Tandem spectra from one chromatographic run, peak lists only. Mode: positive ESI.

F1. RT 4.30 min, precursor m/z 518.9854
507.498 100
507.998 84
498.484 42
247.928 28
341.927 28
500.207 27
516.304 27
514.025 26
344.395 26
516.267 26
292.903 26
147.101 25
103.075 24
383.304 24

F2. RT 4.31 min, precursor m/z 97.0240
87.006 100

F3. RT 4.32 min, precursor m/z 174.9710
114.086 100
156.944 72
147.944 67
139.965 62
156.109 42

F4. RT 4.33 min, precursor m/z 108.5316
98.511 100
97.514 35
87.004 25
99.509 20
99.529 19
89.646 15
89.454 13
94.256 12
88.018 5
100.351 3

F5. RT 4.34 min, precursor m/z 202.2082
184.144 100
184.064 99
151.929 78

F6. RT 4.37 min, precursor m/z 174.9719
134.974 100
156.961 87
138.953 79
129.121 60

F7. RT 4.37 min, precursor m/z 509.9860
507.498 100
202.109 44
508.001 41
299.083 38
481.903 33
371.938 31
313.872 29
230.932 28
164.092 28
325.217 28
495.784 28
507.273 26
327.179 25
498.970 24

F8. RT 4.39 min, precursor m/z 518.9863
507.504 100
498.486 73
507.998 43
424.475 35
335.828 32
233.037 30
288.195 28
481.289 27
507.596 27
516.507 27
164.915 25
517.274 24
503.111 24
517.229 24

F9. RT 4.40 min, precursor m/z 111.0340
83.018 100
100.881 79
97.025 71

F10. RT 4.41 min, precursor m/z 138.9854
120.981 100
102.969 58
84.958 42
121.002 20
111.081 14
119.857 5

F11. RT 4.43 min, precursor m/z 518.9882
507.498 100
517.310 26
267.147 22
446.365 21
138.995 21
317.964 20
404.748 20
482.168 20
492.151 19
101.983 19
435.279 19
501.440 19
207.095 17
489.135 17

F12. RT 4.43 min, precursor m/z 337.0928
281.884 100
301.060 97
272.893 93
156.076 81
123.114 80
290.890 80
335.143 78
335.225 77
308.906 71
110.071 70
213.086 65
302.908 64
202.955 60
161.130 55

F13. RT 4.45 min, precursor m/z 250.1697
228.099 100
239.937 99
228.968 89
230.929 89
193.078 84
221.920 74
239.117 70
177.051 69
234.937 67
226.972 50
245.023 15
152.120 14

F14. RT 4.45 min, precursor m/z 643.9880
464.755 100
252.000 89
282.176 87
102.063 86
393.770 86
642.390 79
411.194 69
513.220 69
492.898 67
573.712 66
617.348 63
520.827 63
192.080 62
396.417 62

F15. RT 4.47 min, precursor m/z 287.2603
226.217 100
270.244 21
271.246 10
227.224 8
99.084 3
255.120 3
270.116 3
274.934 3
259.077 3
219.097 3
228.223 3
179.173 2
269.064 2
269.918 1

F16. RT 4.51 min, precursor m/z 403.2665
226.215 100
227.218 17
270.243 17
284.222 5
314.857 3
133.085 3
285.226 3
387.841 3
314.241 2
216.108 2
386.214 2
340.360 2
168.054 2
179.105 2

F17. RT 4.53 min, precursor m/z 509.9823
507.501 100
498.492 40
302.156 38
258.132 29
436.049 27
245.216 25
125.055 23
435.351 23
473.326 23
387.004 21
311.929 20
442.470 20
357.244 20
367.352 20

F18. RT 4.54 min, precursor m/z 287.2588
226.216 100
227.217 20
270.249 13
239.928 4
285.129 3
197.045 2
221.899 2
241.789 1

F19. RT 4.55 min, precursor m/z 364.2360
345.270 100
227.217 62
357.247 60
226.219 54
197.090 36
294.192 32
357.296 32
192.145 30
87.041 28
312.887 28
301.193 27
189.126 27
339.269 26
247.120 26

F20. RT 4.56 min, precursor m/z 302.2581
266.246 100
226.219 20
267.248 20
284.257 19
236.233 16
234.220 9
227.221 9
264.234 8
270.923 6
237.244 5
246.218 5
162.142 5
249.224 5
278.926 5

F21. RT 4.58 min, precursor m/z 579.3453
559.334 100
552.860 84
382.112 82
577.333 75
312.211 71
371.836 70
557.035 69
189.088 64
577.267 61
472.805 60
518.014 58
452.978 56
509.330 54
420.823 51

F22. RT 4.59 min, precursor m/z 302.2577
266.246 100
226.216 47
284.256 35
222.920 24
265.242 23
243.954 22
220.910 21
221.223 20
247.232 20
129.055 20
189.040 18
236.247 18
248.297 18
267.253 18

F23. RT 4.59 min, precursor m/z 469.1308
459.749 100
170.119 94
332.844 88
446.857 76
398.828 73
235.022 69
467.299 69
352.984 64
280.176 62
452.865 61
297.160 60
293.070 59
379.161 54
414.866 53

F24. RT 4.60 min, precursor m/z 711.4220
708.504 100
351.878 87
297.092 83
177.119 81
250.129 81
601.192 79
705.882 74
137.086 73
345.045 73
648.252 73
440.777 70
305.090 69
618.766 69
178.055 65

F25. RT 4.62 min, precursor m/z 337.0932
329.910 100
307.886 70
301.248 60
270.878 59
203.114 58
101.057 56
252.958 54
314.197 54
289.924 54
316.920 48
209.106 47
240.222 46
335.216 42
109.101 39

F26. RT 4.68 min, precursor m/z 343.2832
240.231 100
241.236 20
226.213 10
240.269 3
242.244 3
227.130 2
184.179 2
240.189 2
279.122 2
137.054 2
318.919 2
121.101 2
317.124 1
317.899 1

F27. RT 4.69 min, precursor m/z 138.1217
120.981 100
102.970 90
110.094 25
96.081 23
94.074 20
114.039 19
93.067 18
121.099 17
84.955 16
82.064 14
127.020 3

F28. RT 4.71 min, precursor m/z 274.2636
268.077 100
127.116 78
256.257 69
192.094 68
237.953 61
200.925 55
106.080 55
196.089 51
256.279 51
257.263 42
250.904 32
88.114 22
236.794 12

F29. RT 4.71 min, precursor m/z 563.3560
117.089 100
147.100 71
103.076 61
498.962 52
561.333 51
508.947 49
87.080 46
151.081 44
424.815 44
202.114 40
287.090 40
253.107 36
355.111 36
450.323 35

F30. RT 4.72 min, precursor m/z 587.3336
584.882 100
452.390 77
131.103 73
237.866 72
289.179 69
549.789 69
195.063 66
219.164 66
585.375 64
444.282 63
391.846 60
407.872 60
203.051 59
424.706 58

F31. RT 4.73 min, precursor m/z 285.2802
240.231 100
241.236 25
267.106 14
266.902 7
240.295 6
248.946 6
106.058 6
208.040 5
200.089 5
176.891 4
163.021 3
212.915 3
257.974 3
212.203 3

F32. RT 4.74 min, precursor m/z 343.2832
240.232 100
241.233 9
226.219 8
326.309 7
317.917 6
266.950 6
315.149 6
245.868 5
239.129 5
319.869 5
163.074 5
307.194 5
331.228 4
287.073 4

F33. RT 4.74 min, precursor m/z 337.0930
335.219 100
123.163 68
277.108 62
182.050 60
243.863 58
301.096 54
320.896 50
175.156 44
256.901 43
237.961 41
185.908 39
105.069 38
335.162 34
225.969 32

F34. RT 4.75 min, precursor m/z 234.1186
203.998 100
131.065 99
229.760 91
176.953 89
195.103 77
179.002 66
205.082 30
225.200 25
181.826 18

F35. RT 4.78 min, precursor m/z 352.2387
269.912 100
210.099 91
321.894 85
321.870 70
344.927 67
268.890 61
320.881 61
292.092 57
104.106 56
334.198 55
288.889 54
335.232 50
304.888 45
272.885 41

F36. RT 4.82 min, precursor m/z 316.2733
280.263 100
298.273 28
281.268 22
250.253 18
278.250 6
260.235 5
197.191 4
112.075 3
262.254 3
263.242 3
299.281 3
268.264 2
251.253 2
235.243 2

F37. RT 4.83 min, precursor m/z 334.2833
316.283 100
299.285 31
251.240 29
298.284 22
319.281 21
93.070 20
267.933 18
290.885 17
280.267 16
138.098 15
295.113 15
254.247 15
263.231 13
328.947 13

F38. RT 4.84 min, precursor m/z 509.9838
507.503 100
498.500 43
507.987 34
507.281 24
507.812 24
147.099 22
140.064 19
223.127 19
293.206 18
424.479 17
507.693 17
421.656 16
310.841 16
506.800 16

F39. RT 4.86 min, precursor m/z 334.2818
332.279 100
227.204 39
132.096 28
316.292 25
311.966 23
250.906 22
313.218 21
119.084 19
317.203 17
123.116 15
288.890 15
299.152 13
298.892 11
275.171 8

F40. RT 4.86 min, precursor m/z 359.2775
226.216 100
240.234 12
227.223 3
254.916 3
341.227 3
187.138 3
300.898 3
272.891 3
302.952 3
322.234 3
324.871 3
324.244 3
326.104 2
115.089 2

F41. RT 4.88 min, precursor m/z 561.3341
103.075 100
117.089 68
456.214 49
177.111 47
260.923 44
526.439 40
559.235 40
384.110 37
506.902 34
451.788 32
231.136 32
160.107 31
313.177 30
179.123 30

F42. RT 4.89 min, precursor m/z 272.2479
254.248 100
234.947 18
83.084 9
206.885 9
252.944 9
123.080 8
253.909 8
207.072 8
255.289 7
237.217 7
255.238 7
104.074 7
149.093 7
253.066 5

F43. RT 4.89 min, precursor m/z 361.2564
226.215 100
227.218 11
103.073 8
184.082 7
115.083 5
255.918 5
303.366 5
267.128 5
131.106 4
306.903 4
359.290 4
359.251 4
259.050 3
299.860 3

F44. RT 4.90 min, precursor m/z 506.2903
103.074 100
498.496 43
491.914 39
195.186 35
411.332 34
504.318 33
184.122 33
272.874 32
489.227 30
401.917 29
300.174 28
414.770 28
148.110 27
99.079 26

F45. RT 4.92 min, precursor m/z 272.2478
254.248 100
255.255 12
107.087 5
224.239 4
213.920 4
250.948 3
194.912 3
93.067 3
232.940 3
251.954 3
216.941 3
155.139 3
235.058 3
193.187 2

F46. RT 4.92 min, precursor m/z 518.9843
507.500 100
517.317 42
103.075 39
454.926 35
518.989 27
457.478 27
507.996 27
517.287 26
131.073 26
216.128 25
114.062 23
423.830 23
147.100 22
89.059 21

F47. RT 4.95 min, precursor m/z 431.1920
297.132 100
429.282 66
133.064 54
345.004 19
231.029 17
419.847 15
412.875 15
381.094 14
346.927 14
189.017 13
289.156 13
307.109 13
171.037 13
145.024 11

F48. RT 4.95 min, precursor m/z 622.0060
177.109 100
133.089 93
89.058 88
619.375 60
538.786 40
177.053 40
402.815 39
447.836 36
554.783 36
184.976 36
437.337 35
438.847 35
553.151 34
305.019 33

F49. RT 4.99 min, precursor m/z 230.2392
228.269 100
212.237 47
213.245 18

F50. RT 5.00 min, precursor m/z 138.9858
102.968 100
120.978 61
84.958 38
135.141 4

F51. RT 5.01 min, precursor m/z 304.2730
268.261 100
286.268 57
285.281 46
95.094 37
268.307 30
250.084 27
99.080 26
257.183 23
242.250 22
256.262 18
269.262 17
287.201 17
121.066 6
128.997 6

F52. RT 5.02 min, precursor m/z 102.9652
88.020 100
97.031 41
100.032 38
84.959 37
79.015 32
102.965 30
89.913 6

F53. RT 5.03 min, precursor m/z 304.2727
286.275 100
302.308 46
268.255 45
211.013 33
286.032 29
269.272 25
124.991 25
97.064 24
250.255 20
242.240 19
256.257 18
284.813 17
289.140 11
111.067 6

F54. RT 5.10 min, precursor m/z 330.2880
294.279 100
312.291 21
313.290 19
276.270 15
295.285 14
312.924 13
230.875 8
292.263 8
211.202 8
112.073 7
313.200 7
252.931 7
296.268 7
299.895 7

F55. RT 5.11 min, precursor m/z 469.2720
103.074 100
466.775 31
145.099 28
297.186 25
273.846 23
171.031 21
172.105 21
131.104 21
295.181 21
326.109 20
401.256 20
328.841 19
259.973 19
377.785 19

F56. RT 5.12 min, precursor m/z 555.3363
177.114 100
133.084 67
199.129 57
117.090 54
201.164 40
283.178 36
340.719 34
333.175 32
133.119 30
175.136 30
506.006 30
103.072 30
194.904 29
371.254 28

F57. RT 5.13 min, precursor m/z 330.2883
294.278 100
295.279 17
312.288 16
264.265 14
274.248 9
260.916 6
211.203 5
276.263 5
137.133 5
272.882 5
215.178 5
286.041 5
135.041 4
155.100 4

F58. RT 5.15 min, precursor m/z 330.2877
294.277 100
153.072 30
125.096 28
312.291 28
274.882 24
300.919 24
188.023 23
260.092 22
249.095 21
312.034 21
137.094 19
290.895 19
211.206 18
247.151 18

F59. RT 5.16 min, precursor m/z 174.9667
158.072 100
130.042 93
152.019 67

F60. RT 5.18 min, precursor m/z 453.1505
432.885 100
398.360 99
437.190 80
363.190 79
404.348 76
305.936 66
377.187 65
278.919 64
103.088 63
334.908 59
433.254 59
350.856 56
187.134 55
407.953 53

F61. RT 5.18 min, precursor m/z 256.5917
236.087 100
245.094 76
254.097 76
135.076 51
169.050 50
227.083 37
107.084 31
178.054 29
236.235 22
141.044 21
165.125 20
223.079 19
186.999 17
237.107 17

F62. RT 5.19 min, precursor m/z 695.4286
437.191 100
177.113 56
89.058 51
133.084 21
514.760 20
438.195 19
436.114 18
227.138 18
512.077 18
97.059 17
202.242 17
134.090 17
471.283 17
559.320 16

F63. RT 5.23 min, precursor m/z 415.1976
331.111 100
339.393 86
274.944 54
125.095 53
249.111 48
119.081 46
357.866 44
326.195 42
267.247 41
337.884 39
350.931 38
329.220 37
413.209 37
394.889 35

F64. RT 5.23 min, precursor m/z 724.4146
437.196 100
358.846 41
353.243 31
367.171 27
393.308 26
335.339 25
353.206 24
268.262 23
678.473 23
175.097 21
221.136 21
313.107 20
117.089 20
155.098 20

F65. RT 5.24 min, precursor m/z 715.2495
177.052 100
137.057 55
117.089 53
89.059 51
393.304 49
145.030 39
268.263 36
87.049 33
143.092 32
133.083 30
177.114 29
375.192 28
216.124 27
599.131 25

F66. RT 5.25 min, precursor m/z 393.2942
335.302 100
268.265 59
290.244 40
126.051 40
336.299 13
269.867 11
354.880 9
380.423 9
211.049 8
105.069 7
291.247 7
147.098 7
137.132 7
330.914 7

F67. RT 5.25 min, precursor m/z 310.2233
302.904 100
237.031 97
299.902 94
199.007 90
306.922 89
293.126 86
173.092 85
260.908 84
289.890 78
269.101 75
251.198 69
76.038 63
202.104 59
275.074 57

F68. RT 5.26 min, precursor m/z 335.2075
333.190 100
296.166 95
280.234 93
264.844 86
195.093 75
267.213 74
308.156 55
258.898 52
329.197 50
286.104 40
186.032 32

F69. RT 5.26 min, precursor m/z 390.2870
335.306 100
369.202 88
191.132 78
370.869 78
290.245 76
316.847 65
352.870 61
136.074 58
382.022 54
219.156 54
219.207 54
350.959 54
334.173 51
319.358 50

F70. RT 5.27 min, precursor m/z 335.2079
316.125 100
151.110 87
198.979 71
279.071 64
241.138 50
222.119 40
89.032 17
128.022 16
263.902 12

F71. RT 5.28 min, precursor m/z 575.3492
103.075 100
117.093 61
177.110 43
147.098 39
573.312 32
542.834 30
175.131 25
161.118 22
341.845 22
332.955 21
297.189 20
133.086 20
235.152 19
117.141 19

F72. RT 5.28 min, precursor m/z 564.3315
103.074 100
561.341 84
177.111 81
561.886 70
161.118 69
117.091 67
147.098 46
89.057 43
133.083 36
356.439 32
294.198 31
295.173 31
450.829 31
420.868 31

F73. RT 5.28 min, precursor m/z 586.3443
584.385 100
103.081 81
117.092 72
191.134 70
401.372 63
435.261 58
546.529 57
88.083 56
169.109 55
584.340 55
235.085 53
133.081 51
271.146 50
457.864 46

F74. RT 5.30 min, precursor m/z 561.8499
103.074 100
561.845 77
117.089 71
161.118 62
177.111 60
133.082 36
158.091 35
559.327 30
266.171 25
523.306 25
195.123 21
307.013 21
405.925 19
398.270 19

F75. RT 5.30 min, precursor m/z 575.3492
103.073 100
133.087 49
147.100 42
359.173 42
385.882 39
282.176 37
161.116 36
175.134 34
347.327 34
463.319 34
211.121 34
380.797 32
254.911 30
292.934 30

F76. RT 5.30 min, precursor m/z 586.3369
103.074 100
584.391 89
221.139 70
117.090 61
583.367 61
385.235 57
175.134 56
431.268 55
271.144 54
322.810 54
363.024 49
133.083 47
199.090 47
287.146 46

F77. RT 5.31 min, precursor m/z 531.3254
103.075 100
147.099 91
117.093 83
191.130 62
529.333 53
369.247 44
401.356 42
498.343 40
279.186 38
161.118 37
115.074 36
359.190 33
491.281 32
154.927 31

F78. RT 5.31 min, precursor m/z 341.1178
190.952 100
208.963 99
136.919 84
172.943 79
323.124 51
305.113 49
154.934 36
243.164 34
266.210 25
325.253 25
226.152 24
248.938 23
279.187 23
235.085 23

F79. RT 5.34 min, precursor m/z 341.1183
190.952 100
154.929 45
172.942 41
305.107 40
208.965 35
136.918 26
323.124 21
192.946 20
261.172 18
325.118 17
307.170 13
214.894 13
264.924 11
326.874 11

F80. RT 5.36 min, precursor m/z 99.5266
88.021 100
97.027 49
79.015 26
81.015 24

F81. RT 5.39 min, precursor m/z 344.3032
308.294 100
309.297 22
326.303 20
278.285 14
306.275 12
327.307 9
225.224 9
291.268 5
190.953 4
85.106 4
226.208 4
326.341 4
137.131 3
290.287 3

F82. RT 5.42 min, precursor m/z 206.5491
105.034 100
197.013 41
179.001 28
195.047 27
106.038 21
204.053 11
179.035 10
161.098 9
170.965 9
160.988 8
134.940 8
198.015 6
195.006 6
195.077 2

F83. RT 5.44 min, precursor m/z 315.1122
313.319 100
149.060 76
268.257 47
105.035 30
113.061 28
269.261 27
284.926 22
149.093 22
299.251 20
296.252 19
277.051 18
271.270 17
150.059 16
255.227 15

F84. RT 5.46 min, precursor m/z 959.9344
117.090 100
692.653 77
219.129 73
957.980 61
734.342 60
118.990 57
674.013 56
697.100 55
784.178 54
155.068 50
232.091 50
616.767 50
873.452 47
203.114 44

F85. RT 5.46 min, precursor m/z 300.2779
282.278 100
283.284 18
252.265 12
264.269 9
275.699 6
284.129 5
98.100 5
237.877 4
280.248 4
284.282 4
247.243 3
143.105 3
282.327 3
281.917 3

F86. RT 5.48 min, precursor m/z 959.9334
489.270 100
858.976 94
664.831 89
483.305 83
243.117 83
860.889 81
290.956 74
695.248 71
612.284 64
308.071 64
696.946 64
880.599 62
911.517 59
221.136 56

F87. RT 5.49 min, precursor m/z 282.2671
175.934 100
244.980 92
252.277 87
216.892 78
203.912 73
214.921 57
151.110 56
261.924 56
236.028 51
265.139 47
93.068 36
252.254 26
270.911 16

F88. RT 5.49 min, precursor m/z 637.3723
103.072 100
634.901 99
131.102 87
102.067 83
117.088 80
219.117 78
529.805 72
595.436 64
275.165 63
391.138 61
315.177 60
503.221 59
554.792 57
619.340 56

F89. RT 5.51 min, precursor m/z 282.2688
118.992 100
278.931 99
167.931 87
101.054 85
121.090 81
206.129 70
252.264 65
264.265 65
264.904 60
142.920 50
270.126 46
176.896 45
240.908 31
238.893 17

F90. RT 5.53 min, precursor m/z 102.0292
97.030 100
88.024 49
84.959 48
100.028 45

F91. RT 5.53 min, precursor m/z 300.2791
282.278 100
199.134 19
283.284 14
283.189 13
229.068 13
117.054 12
219.054 12
239.230 12
149.073 12
240.979 10
298.101 10
280.905 10
280.018 9
174.000 9

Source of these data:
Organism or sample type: Homo sapiens
Acquired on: maXis
Material: facial skin swab
Method: C18 reverse phase, ESI positive, maXis
Clinical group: healthy
Extract: ethanol-water 1:1
Project: Shiseido skin samples
Repository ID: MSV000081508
